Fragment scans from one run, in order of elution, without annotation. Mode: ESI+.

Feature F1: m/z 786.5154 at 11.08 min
mz,intensity
350.2073,706
433.4469,85
568.4060,999
629.6061,77
701.2213,217
703.9818,72
726.5761,151
730.5269,75
768.3621,139
769.6525,167

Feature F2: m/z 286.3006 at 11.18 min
mz,intensity
88.1344,70
102.1534,61
284.6381,999

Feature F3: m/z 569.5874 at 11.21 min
mz,intensity
284.2544,528
285.2985,999
286.2627,561
317.1761,19
363.4026,21
427.1049,18
477.4285,29
509.4030,29
510.5698,17
551.4152,75

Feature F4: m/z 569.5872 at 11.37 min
mz,intensity
284.2752,536
285.2962,999
286.2718,539
338.2607,97
339.2769,128
430.3406,46
431.3764,43
476.3733,122
477.3644,484
551.2893,73

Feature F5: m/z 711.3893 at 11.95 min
mz,intensity
95.0514,28
97.1310,27
128.9535,67
133.0859,31
247.1353,30
279.0556,32
441.8019,35
625.4171,951
626.4197,999
653.3252,46

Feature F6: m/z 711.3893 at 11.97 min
mz,intensity
625.4762,815
626.4026,999
648.9696,42
650.8289,122
651.5604,59
652.4777,158
653.3077,513
667.2510,50
675.5012,52
693.4915,111

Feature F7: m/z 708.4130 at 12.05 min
mz,intensity
513.4543,171
583.5423,108
621.3651,849
622.4319,999
623.3581,116
626.4318,79
662.3791,77
683.1958,93
690.6633,92
691.5666,213

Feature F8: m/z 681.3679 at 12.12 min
mz,intensity
262.2581,244
500.5070,147
501.5240,116
518.6327,69
621.3297,679
622.2662,999
625.2440,155
639.2241,105
663.4245,144
664.0715,41

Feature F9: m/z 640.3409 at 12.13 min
mz,intensity
309.2659,14
331.1830,30
388.2993,17
433.1942,80
434.1527,116
520.3165,13
554.9648,15
583.3189,27
584.3251,169
623.4200,999

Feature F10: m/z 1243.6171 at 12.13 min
mz,intensity
509.2035,18
510.2338,48
541.5256,25
566.3266,21
567.3715,21
621.3425,652
622.3110,999
623.3651,658
1184.9672,23
1187.7881,24

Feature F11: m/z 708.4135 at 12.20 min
mz,intensity
621.1624,473
622.3638,999
623.4547,295
625.5212,128
641.7094,123
648.4881,112
662.5432,138
672.2341,88
690.4915,420
691.4920,243

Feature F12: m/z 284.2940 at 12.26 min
mz,intensity
102.1241,13
114.1347,8
137.0548,7
166.1610,8
214.2567,8
248.2332,100
249.2392,47
266.2306,217
267.2703,102
284.2917,999

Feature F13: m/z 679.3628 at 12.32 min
mz,intensity
412.2871,52
594.4337,138
597.3105,125
618.8191,51
619.4262,263
620.4808,203
621.4049,202
634.6254,72
661.4527,274
662.5185,999

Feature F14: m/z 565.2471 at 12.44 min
mz,intensity
215.1342,47
271.1884,133
279.1994,57
335.1788,225
453.1464,66
479.9476,47
493.4489,68
505.2948,37
509.1844,999
547.4290,151

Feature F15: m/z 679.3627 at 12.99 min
mz,intensity
561.2202,69
594.2063,308
597.2075,116
618.6670,81
619.4934,291
620.6857,143
621.4734,290
635.2396,101
661.3777,962
662.5286,999

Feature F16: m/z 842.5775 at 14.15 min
mz,intensity
485.2359,328
722.6112,655
757.4094,544
781.4757,317
782.4559,999
783.6567,450
784.6232,434
806.3076,249
823.8713,301
824.9185,473

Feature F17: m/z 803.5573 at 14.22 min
mz,intensity
203.1565,69
204.1357,61
219.1489,999
220.1372,874
221.1329,175
561.4245,32
729.4357,93
730.4910,138
785.1191,104
786.4283,835

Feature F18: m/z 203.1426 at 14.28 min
mz,intensity
119.1365,184
133.1563,219
143.1335,341
145.1408,246
147.1792,264
161.1136,846
175.1900,999
185.1534,593
187.1685,194
188.1818,269

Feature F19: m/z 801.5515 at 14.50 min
mz,intensity
146.9813,103
184.0731,999
185.0767,102
197.2214,44
219.1745,66
313.8120,47
323.9971,46
441.4207,45
500.4439,102
624.4363,98

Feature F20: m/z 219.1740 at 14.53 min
mz,intensity
121.1185,120
159.0330,295
161.2019,99
163.1674,183
176.9775,109
178.0187,276
191.1647,191
201.2263,250
203.1885,999
219.1770,698

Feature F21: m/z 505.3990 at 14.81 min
mz,intensity
329.2264,15
420.8917,18
423.1433,17
445.0410,17
447.0975,37
487.1982,76
488.2536,31
496.7994,100
497.4406,23
505.4033,999

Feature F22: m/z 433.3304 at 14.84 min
mz,intensity
85.1154,397
99.0913,176
127.0884,644
141.1316,723
149.0378,239
275.1139,999
289.1196,957
293.1328,177
307.1737,161
320.9888,63

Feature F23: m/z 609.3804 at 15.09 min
mz,intensity
184.0300,999
185.0812,116
475.3661,69
524.8867,63
549.2578,146
551.5766,115
573.2848,87
590.3960,851
591.4801,798
592.4611,139

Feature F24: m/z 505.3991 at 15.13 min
mz,intensity
329.3138,142
332.3013,143
421.0314,257
433.4077,242
445.1609,464
446.9471,315
460.9894,227
487.5264,999
496.9137,845
497.5345,136

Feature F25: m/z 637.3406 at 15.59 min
mz,intensity
281.2169,32
311.1628,47
337.2002,40
353.1937,57
367.2352,120
375.1249,397
385.2198,44
417.1625,36
431.1899,999
581.2714,50

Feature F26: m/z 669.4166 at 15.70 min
mz,intensity
478.2437,47
505.3574,41
609.6423,70
611.4258,999
634.3837,43
638.5501,51
639.2675,51
651.4633,284
652.3307,49
653.2166,50

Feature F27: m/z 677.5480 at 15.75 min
mz,intensity
124.9997,19
184.0733,999
185.0768,272
186.0775,111

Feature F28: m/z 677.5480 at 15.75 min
mz,intensity
184.0222,999
184.9934,216
186.0455,31
658.5844,112
659.5531,34

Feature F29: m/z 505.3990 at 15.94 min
mz,intensity
282.2384,51
348.7278,58
445.4697,67
447.2292,67
486.7321,92
487.3939,236
488.3340,133
496.8063,495
497.5934,74
505.4003,999

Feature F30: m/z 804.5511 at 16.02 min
mz,intensity
184.0193,999
520.4185,12
619.5585,19
620.4455,106
621.5248,96
743.5292,61
744.4779,594
745.4335,657
746.1149,22
786.5197,26

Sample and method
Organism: Homo sapiens
Extract: modified Folch chloroform/methanol
Material: plasma
Method: LC-MS positive mode, Orbitrap Velos, CSH column
Project: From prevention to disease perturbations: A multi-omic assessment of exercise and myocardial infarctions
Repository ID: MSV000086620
